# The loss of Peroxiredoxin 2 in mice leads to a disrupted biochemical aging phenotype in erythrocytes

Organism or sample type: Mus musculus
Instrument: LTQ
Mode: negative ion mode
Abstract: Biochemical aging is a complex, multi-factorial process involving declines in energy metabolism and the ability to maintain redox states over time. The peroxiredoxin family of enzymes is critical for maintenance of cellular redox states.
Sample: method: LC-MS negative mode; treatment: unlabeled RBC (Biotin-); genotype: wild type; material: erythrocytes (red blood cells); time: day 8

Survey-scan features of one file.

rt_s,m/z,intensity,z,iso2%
85,402.4,4.9e3,1,-
85,316.7,2.7e3,-,-
85,327.1,2.1e3,-,-
85,362.1,1.8e3,-,-
85,192.1,1.7e3,-,-
85,235.1,1.4e3,-,-
85,270.1,3.4e3,-,-
85,300.4,2.1e3,-,-
85,271.2,1.8e3,-,-
85,206.4,1.8e3,-,-
85,338.4,1.3e3,-,-
86,156.5,3.3e3,-,-
86,377.0,1.2e4,1,-
86,224.1,1.2e4,1,-
86,207.1,4.2e3,-,-
86,350.1,2.4e3,-,-
86,285.6,2.1e3,-,-
86,244.9,2.1e3,-,-
87,150.3,1.3e4,-,-
87,247.0,1.4e3,-,-
88,238.0,2.6e3,-,-
89,239.1,1.9e3,-,-
89,480.2,6.2e3,1,8
89,266.4,2.2e3,-,-
89,268.3,2.1e3,-,-
90,254.5,8.3e3,-,-
90,300.9,2.9e3,-,-
90,267.1,5.8e3,-,-
90,228.0,4.7e3,-,-
90,293.1,1.7e3,-,-
90,251.0,1.4e3,-,-
91,302.2,2.2e3,-,-
91,242.1,2.6e3,-,-
91,378.2,1.8e3,-,-
92,259.1,9.0e3,-,-
92,355.1,4.6e3,-,-
92,237.1,3.4e3,1,-
92,363.3,3.0e3,-,-
92,240.1,1.3e3,-,-
93,120.3,3.5e3,-,-
93,222.2,1.7e3,-,-
93,156.2,1.7e3,-,-
93,346.2,1.4e3,-,-
94,353.3,2.3e3,-,-
94,176.1,2.3e3,-,-
95,194.2,5.8e3,-,-
95,328.9,1.9e3,-,-
95,417.0,1.8e3,1,17
95,204.2,1.6e3,-,-
96,236.1,2.5e3,-,-
97,244.8,3.3e3,-,-
97,110.2,1.4e3,-,-
97,178.3,5.5e3,-,-
97,420.2,2.2e3,1,25
99,265.2,1.5e3,-,-
99,156.4,3.7e3,-,-
99,193.1,3.1e3,-,-
100,190.1,6.1e3,-,-
100,228.1,3.0e3,-,-
100,191.1,2.0e3,-,-
100,258.5,1.9e3,-,-
101,497.9,1.9e3,1,-
101,380.7,1.7e3,-,-
101,328.0,1.3e3,-,-
102,251.1,6.1e3,1,-
102,443.0,4.2e3,1,-
102,465.0,1.4e3,-,-
102,212.2,3.8e3,-,-
102,328.6,2.1e3,-,-
102,513.3,1.5e3,-,-
103,244.2,2.1e3,-,-
103,514.3,1.4e3,-,-
103,383.1,3.9e3,1,16
103,390.3,1.5e3,1,-
104,183.0,1.2e4,-,-
104,256.3,8.0e3,-,-
104,167.1,7.9e3,-,-
104,485.1,2.0e3,-,-
104,320.6,1.8e3,1,-
104,132.3,5.1e3,-,-
104,278.3,1.4e3,-,-
105,531.1,1.4e3,-,-
105,261.1,1.4e3,-,-
105,182.3,5.2e3,-,-
105,397.2,1.9e3,-,-
105,329.3,1.8e3,-,-
105,311.3,1.4e3,-,-
107,518.8,1.9e3,1,-
107,434.2,6.4e3,-,-
107,457.0,3.1e3,1,-
107,498.0,2.0e3,-,-
108,209.1,3.8e3,-,-
109,291.9,2.3e3,-,-
109,372.9,1.4e3,-,-
109,189.1,1.4e4,-,-
109,250.9,2.5e3,-,-
110,120.4,5.1e3,-,-
110,341.2,2.0e3,-,-
110,193.1,1.5e4,-,-
110,194.3,4.9e3,-,-
